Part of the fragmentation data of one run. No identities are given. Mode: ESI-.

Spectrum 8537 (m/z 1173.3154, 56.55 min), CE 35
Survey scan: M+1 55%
BEGIN PEAKS
(483.3344 561)
(528.9261 584)
(571.1914 371)
(879.2253 614)
(1129.1985 999)
END PEAKS

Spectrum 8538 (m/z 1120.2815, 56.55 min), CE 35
BEGIN PEAKS
(795.9934 78)
(1075.1792 999)
(1088.5521 186)
(1101.3652 290)
END PEAKS

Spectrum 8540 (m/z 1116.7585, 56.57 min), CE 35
BEGIN PEAKS
(512.9586 540)
(514.2448 605)
(557.3408 999)
END PEAKS

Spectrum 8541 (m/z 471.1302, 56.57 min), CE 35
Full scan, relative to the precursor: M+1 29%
BEGIN PEAKS
(144.9478 104)
(163.0418 564)
(307.1617 999)
(325.0885 63)
(349.3702 39)
(350.2236 71)
(427.1701 276)
END PEAKS

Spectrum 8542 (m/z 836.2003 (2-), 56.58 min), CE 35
BEGIN PEAKS
(806.5690 511)
(819.4409 999)
END PEAKS

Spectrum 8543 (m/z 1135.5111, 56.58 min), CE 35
BEGIN PEAKS
(579.1484 976)
(594.4766 396)
(662.2930 652)
(1049.5138 999)
(1087.0713 576)
END PEAKS

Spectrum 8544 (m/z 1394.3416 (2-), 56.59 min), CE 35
BEGIN PEAKS
(593.0942 999)
(675.4542 251)
END PEAKS

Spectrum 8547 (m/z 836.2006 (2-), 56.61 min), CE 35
BEGIN PEAKS
(587.5357 999)
END PEAKS

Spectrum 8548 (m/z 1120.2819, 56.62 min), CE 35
BEGIN PEAKS
(899.7754 999)
END PEAKS

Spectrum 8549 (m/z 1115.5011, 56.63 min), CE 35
BEGIN PEAKS
(1065.9788 999)
END PEAKS

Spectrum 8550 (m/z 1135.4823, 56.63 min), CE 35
BEGIN PEAKS
(429.2622 582)
(472.4313 999)
(619.4357 760)
(661.2690 387)
END PEAKS

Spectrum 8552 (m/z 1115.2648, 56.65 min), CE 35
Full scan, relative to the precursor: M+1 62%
BEGIN PEAKS
(896.4729 999)
END PEAKS

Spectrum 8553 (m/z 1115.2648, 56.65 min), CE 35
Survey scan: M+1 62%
BEGIN PEAKS
(349.1937 51)
(469.1945 48)
(471.6535 20)
(513.1831 437)
(557.0504 999)
(1027.3389 107)
(1028.3604 27)
(1071.2512 22)
END PEAKS

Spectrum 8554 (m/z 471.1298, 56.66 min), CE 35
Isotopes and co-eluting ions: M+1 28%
BEGIN PEAKS
(144.9901 83)
(163.0680 472)
(289.0382 22)
(307.1814 999)
(325.1702 91)
(350.1740 37)
(427.2185 237)
END PEAKS

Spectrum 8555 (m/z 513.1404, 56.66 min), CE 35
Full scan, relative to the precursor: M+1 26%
BEGIN PEAKS
(163.0528 498)
(164.0428 250)
(164.9365 89)
(326.1279 64)
(327.1407 71)
(349.1265 348)
(350.2330 727)
(351.2791 999)
(470.4675 172)
(471.3038 470)
END PEAKS

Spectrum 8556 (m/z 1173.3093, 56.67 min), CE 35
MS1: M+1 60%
BEGIN PEAKS
(526.7831 251)
(528.0605 180)
(615.2203 366)
(735.1074 305)
(997.3832 190)
(1041.0985 158)
(1043.3367 339)
(1085.0035 785)
(1086.8350 405)
(1129.1212 999)
END PEAKS

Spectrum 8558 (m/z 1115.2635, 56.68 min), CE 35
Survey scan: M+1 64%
BEGIN PEAKS
(1079.3403 999)
END PEAKS

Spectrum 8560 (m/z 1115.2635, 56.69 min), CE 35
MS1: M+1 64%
BEGIN PEAKS
(798.7388 999)
END PEAKS

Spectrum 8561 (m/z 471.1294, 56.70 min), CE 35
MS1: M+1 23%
BEGIN PEAKS
(145.0662 98)
(163.0504 471)
(289.3345 21)
(307.1025 999)
(325.1588 148)
(349.0766 22)
(350.1646 43)
(427.2433 264)
END PEAKS

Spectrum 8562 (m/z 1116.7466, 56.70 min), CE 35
BEGIN PEAKS
(367.3376 70)
(513.3693 950)
(514.0590 660)
(556.9376 687)
(558.1267 893)
(820.4745 70)
(847.5924 202)
(910.3749 56)
(1028.0735 999)
(1030.3625 113)
END PEAKS

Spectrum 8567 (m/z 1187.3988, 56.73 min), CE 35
BEGIN PEAKS
(612.3013 232)
(845.2122 81)
(894.8311 146)
(896.4716 239)
(1005.4246 185)
(1011.5405 109)
(1100.8047 203)
(1142.0876 144)
(1143.2826 999)
(1168.3601 227)
END PEAKS

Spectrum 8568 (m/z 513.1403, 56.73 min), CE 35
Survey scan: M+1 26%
BEGIN PEAKS
(163.0914 335)
(163.9352 284)
(165.0565 114)
(326.0811 83)
(327.1136 101)
(349.1437 495)
(350.1335 698)
(351.2277 999)
(470.3378 150)
(471.2878 617)
END PEAKS

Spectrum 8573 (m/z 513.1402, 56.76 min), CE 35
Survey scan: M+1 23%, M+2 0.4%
BEGIN PEAKS
(163.0563 435)
(325.2640 42)
(349.2060 999)
(469.2303 294)
(495.1147 22)
END PEAKS

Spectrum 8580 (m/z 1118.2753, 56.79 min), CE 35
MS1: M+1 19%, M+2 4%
BEGIN PEAKS
(597.0934 241)
(760.6466 88)
(824.7983 126)
(941.8942 274)
(1030.5217 516)
(1041.8816 828)
(1073.9246 286)
(1074.5533 999)
(1099.1981 218)
(1100.3367 451)
END PEAKS

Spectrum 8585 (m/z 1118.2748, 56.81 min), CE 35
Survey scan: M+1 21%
BEGIN PEAKS
(559.6069 110)
(723.5486 498)
(816.5189 241)
(985.0894 154)
(998.3330 183)
(1029.9362 101)
(1074.3047 999)
(1086.2623 272)
(1100.2028 312)
END PEAKS

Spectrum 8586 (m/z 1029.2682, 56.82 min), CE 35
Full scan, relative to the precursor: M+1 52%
BEGIN PEAKS
(513.3306 43)
(623.2671 47)
(679.4650 86)
(759.1195 130)
(825.5076 106)
(865.3628 53)
(985.2574 999)
(985.9585 198)
(997.3127 66)
(999.9451 76)
END PEAKS

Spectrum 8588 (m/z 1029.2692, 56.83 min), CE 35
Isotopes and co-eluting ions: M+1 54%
BEGIN PEAKS
(562.8095 31)
(759.6753 63)
(867.3065 42)
(969.1420 46)
(985.4365 999)
END PEAKS

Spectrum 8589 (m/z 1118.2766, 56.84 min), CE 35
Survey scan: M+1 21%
BEGIN PEAKS
(387.4743 261)
(604.1937 182)
(768.0881 314)
(847.3551 999)
(993.2616 274)
(1001.7021 216)
(1027.5425 383)
(1030.5493 270)
(1073.7655 679)
(1081.6714 141)
END PEAKS

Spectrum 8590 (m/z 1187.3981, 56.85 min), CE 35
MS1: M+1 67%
BEGIN PEAKS
(567.1863 518)
(725.1907 975)
(878.2678 999)
(1017.0646 132)
(1114.0795 729)
(1155.3857 351)
END PEAKS

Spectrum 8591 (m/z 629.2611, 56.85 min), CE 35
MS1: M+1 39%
BEGIN PEAKS
(585.3212 999)
(611.3061 21)
END PEAKS

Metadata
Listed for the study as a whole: Petroselinum crispum, blank sample
MS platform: LTQ-FT (Thermo Fisher Scientific)
This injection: treatment: cultivation shelf grown, 34S labeled; tissue: shoot; cultivar: Paramount; organism: Petroselinum crispum
Project: LC-MS analysis of parsley
Repository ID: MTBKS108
